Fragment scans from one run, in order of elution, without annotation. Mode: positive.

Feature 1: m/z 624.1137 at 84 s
very strong [> 60 %]: 208.0284; 385.0712 | strong [25–60 %]: 226.0390; 270.0286; 429.0612; 447.0726 | medium [5–25 %]: 252.0177; 341.0810; 343.0606; 359.0921; 367.0616; 386.0727; 403.0823 | weak [≤ 5 %]: 288.0393

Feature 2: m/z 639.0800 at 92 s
very strong [> 60 %]: 444.0262 | strong [25–60 %]: 445.0340 | medium [5–25 %]: 129.1023; 134.0605; 267.9909; 382.0252; 383.0341; 427.0226 | weak [≤ 5 %]: 136.0765; 218.0432; 224.0011; 400.0367; 443.9674; 466.0489

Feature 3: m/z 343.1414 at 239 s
very strong [> 60 %]: 202.0840 | strong [25–60 %]: 325.1523 | medium [5–25 %]: 86.0966; 146.0579; 180.1021; 281.1636; 343.1385 | weak [≤ 5 %]: 70.0655; 84.0808; 163.0756; 183.1200; 184.0735; 203.0866; 254.0698

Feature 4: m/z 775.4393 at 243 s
very strong [> 60 %]: 343.1656 | medium [5–25 %]: 344.1691; 466.2328; 591.3181 | weak [≤ 5 %]: 72.0811; 180.1024; 467.2408; 485.2743; 592.3185

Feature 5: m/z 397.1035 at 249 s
very strong [> 60 %]: 272.1280 | medium [5–25 %]: 273.1314; 379.0928; 397.1029 | weak [≤ 5 %]: 166.0864; 180.1021; 351.0982; 361.0829

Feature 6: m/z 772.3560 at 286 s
very strong [> 60 %]: 359.1239 | strong [25–60 %]: 162.0913; 206.0813 | medium [5–25 %]: 89.0596; 180.1022; 213.1230; 360.1263; 442.2097 | weak [≤ 5 %]: 70.0655; 73.0288; 124.0760; 133.0857; 303.1706; 482.1909

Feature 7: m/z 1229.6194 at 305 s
very strong [> 60 %]: 313.1517; 335.1338 | strong [25–60 %]: 202.0838; 224.0661; 325.1516 | medium [5–25 %]: 146.0574; 347.1338; 615.3179; 637.2954 | weak [≤ 5 %]: 211.0585; 212.0659; 225.0697; 314.1545; 336.1363

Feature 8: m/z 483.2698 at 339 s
very strong [> 60 %]: 437.2640 | medium [5–25 %]: 90.9767; 299.2569; 438.2685

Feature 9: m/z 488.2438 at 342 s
very strong [> 60 %]: 411.1982; 429.2092 | medium [5–25 %]: 409.1824; 412.2006; 427.1941; 430.2124; 447.2195 | weak [≤ 5 %]: 81.0701; 96.9221; 119.0851; 121.1017; 133.1009; 161.1322; 452.2215

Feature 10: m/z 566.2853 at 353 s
very strong [> 60 %]: 566.2896 | medium [5–25 %]: 89.0597; 133.1017; 140.0681; 485.3044 | weak [≤ 5 %]: 83.1118; 86.0965; 93.0700; 95.0855; 158.9501; 177.1121; 435.2034; 486.3127

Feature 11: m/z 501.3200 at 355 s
very strong [> 60 %]: 501.3165 | medium [5–25 %]: 81.0701; 95.0857; 163.0742 | weak [≤ 5 %]: 67.0546; 97.1012; 107.0857; 109.1013; 111.8960; 121.1015; 135.1169; 313.2173; 337.2679; 483.3086

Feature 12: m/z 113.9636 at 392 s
very strong [> 60 %]: 71.0294 | strong [25–60 %]: 80.0346 | medium [5–25 %]: 70.0291; 72.9375; 90.9477 | weak [≤ 5 %]: 68.0499; 90.0006; 91.0008; 96.0809; 100.0244

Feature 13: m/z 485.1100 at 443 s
very strong [> 60 %]: 485.1135 | medium [5–25 %]: 128.9538; 345.3543

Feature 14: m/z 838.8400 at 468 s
very strong [> 60 %]: 226.9518 | strong [25–60 %]: 90.9769; 158.9642 | medium [5–25 %]: 362.9268 | weak [≤ 5 %]: 100.9225; 148.1443; 150.8869; 204.0636; 294.9373; 347.0588; 421.0210; 430.9153; 739.9899; 795.4176

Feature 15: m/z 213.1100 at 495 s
very strong [> 60 %]: 213.1133 | medium [5–25 %]: 88.0758 | weak [≤ 5 %]: 69.0126; 149.9402

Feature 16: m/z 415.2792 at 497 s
very strong [> 60 %]: 133.0238; 327.2270 | strong [25–60 %]: 415.2805 | medium [5–25 %]: 90.9769; 151.0757 | weak [≤ 5 %]: 59.0610; 64.9778; 80.9479; 212.2084

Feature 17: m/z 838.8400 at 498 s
very strong [> 60 %]: 226.9518 | strong [25–60 %]: 90.9767; 158.9642 | medium [5–25 %]: 362.9274; 430.9141 | weak [≤ 5 %]: 294.9399

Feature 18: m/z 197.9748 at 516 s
very strong [> 60 %]: 62.9821; 129.9876 | medium [5–25 %]: 158.1543

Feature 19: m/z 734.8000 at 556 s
very strong [> 60 %]: 226.9520 | strong [25–60 %]: 90.9765; 158.9639 | medium [5–25 %]: 144.8184; 154.1565; 294.9394; 362.9279 | weak [≤ 5 %]: 60.0028

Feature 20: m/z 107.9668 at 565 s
very strong [> 60 %]: 61.4750; 73.6019; 93.0567

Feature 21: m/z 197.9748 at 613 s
very strong [> 60 %]: 62.9822; 129.9876 | medium [5–25 %]: 64.9772; 90.9765

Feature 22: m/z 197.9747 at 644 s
very strong [> 60 %]: 62.9821; 129.9875 | medium [5–25 %]: 141.0660

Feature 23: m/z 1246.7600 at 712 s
very strong [> 60 %]: 226.9516 | strong [25–60 %]: 90.9766; 158.9642 | medium [5–25 %]: 362.9258 | weak [≤ 5 %]: 175.1502; 254.2063; 430.9092; 575.0336; 953.7035

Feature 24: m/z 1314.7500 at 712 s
very strong [> 60 %]: 226.9519 | strong [25–60 %]: 90.9767; 158.9644 | medium [5–25 %]: 226.9316; 760.0555; 834.5403; 1017.0811; 1284.8708 | weak [≤ 5 %]: 81.8768; 136.1056; 250.1095; 281.1470; 362.9276; 1160.1862

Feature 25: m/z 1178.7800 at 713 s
very strong [> 60 %]: 226.9514 | strong [25–60 %]: 90.9766; 158.9642 | medium [5–25 %]: 100.0941; 362.9272; 430.9127; 510.4127; 793.1658; 1055.3234 | weak [≤ 5 %]: 84.8909; 126.0634; 222.2765; 224.2445; 272.2718

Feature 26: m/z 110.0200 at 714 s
very strong [> 60 %]: 87.0041 | medium [5–25 %]: 77.9989; 88.0042; 96.0093; 97.0095 | weak [≤ 5 %]: 72.9373; 86.0064

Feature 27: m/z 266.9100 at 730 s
very strong [> 60 %]: 220.9061 | strong [25–60 %]: 192.9113; 238.9167 | medium [5–25 %]: 84.9599; 202.8950; 210.9220; 220.8859; 244.8876

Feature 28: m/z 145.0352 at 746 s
very strong [> 60 %]: 84.9598 | strong [25–60 %]: 102.9702; 121.9661; 122.0192 | medium [5–25 %]: 62.9294; 120.9808 | weak [≤ 5 %]: 56.9652; 85.9632; 97.0076; 103.9556; 118.9671

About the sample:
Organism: Homo sapiens
Acquired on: Q Exactive
Preparation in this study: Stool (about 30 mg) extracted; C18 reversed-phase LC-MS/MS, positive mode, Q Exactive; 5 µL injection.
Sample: material: feces; method: C18 reversed-phase, positive mode, Q Exactive; clinical group: inflammatory bowel disease
Study: SEED - Hyperbaric
